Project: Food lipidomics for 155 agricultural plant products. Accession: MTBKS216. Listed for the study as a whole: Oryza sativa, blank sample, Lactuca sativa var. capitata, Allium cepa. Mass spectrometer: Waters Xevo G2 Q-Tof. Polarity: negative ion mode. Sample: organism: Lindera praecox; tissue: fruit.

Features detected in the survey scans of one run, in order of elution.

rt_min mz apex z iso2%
7.49 734.4573 6.7e2 - -
7.49 670.4506 5.0e2 - -
7.49 197.8079 3.3e2 - -
7.50 647.5159 3.0e2 - -
7.50 694.4512 5.4e2 - -
7.50 783.5866 1.8e2 - -
7.50 127.0522 2.0e2 - -
7.51 735.4530 2.2e2 - -
7.51 123.0592 2.0e2 - -
7.51 1426.9986 2.0e2 - -
7.52 758.4642 3.7e2 1 -
7.52 771.3941 3.2e2 - -
7.53 144.8816 4.0e2 - -
7.53 735.4699 3.3e2 - -
7.53 142.8785 2.7e2 - -
7.53 795.3806 2.9e2 - -
7.53 772.4047 1.8e2 - -
7.54 943.7610 5.1e2 1 -
7.54 102.9301 3.7e2 - -
7.54 756.5634 2.0e2 - -
7.54 763.4448 2.2e2 - -
7.54 221.8400 2.1e2 - -
7.55 699.5009 3.0e2 - -
7.55 197.0497 2.8e2 - -
7.56 121.0407 2.3e2 - -
7.56 771.4052 1.8e2 - -
7.56 159.9764 3.1e2 - -
7.56 755.5580 2.7e2 - -
7.56 944.7756 2.1e2 - -
7.56 670.4509 6.8e2 - -
7.56 299.1997 4.9e2 - -
7.58 734.4617 7.1e2 - -
7.59 320.7172 2.8e2 - -
7.59 795.3879 3.3e2 - -
7.59 199.8079 3.0e2 - -
7.60 729.4193 3.1e2 - -
7.60 763.4448 1.6e2 - -
7.60 322.7133 3.9e2 - -
7.60 754.4296 2.8e2 - -
7.61 300.2028 1.6e2 - -
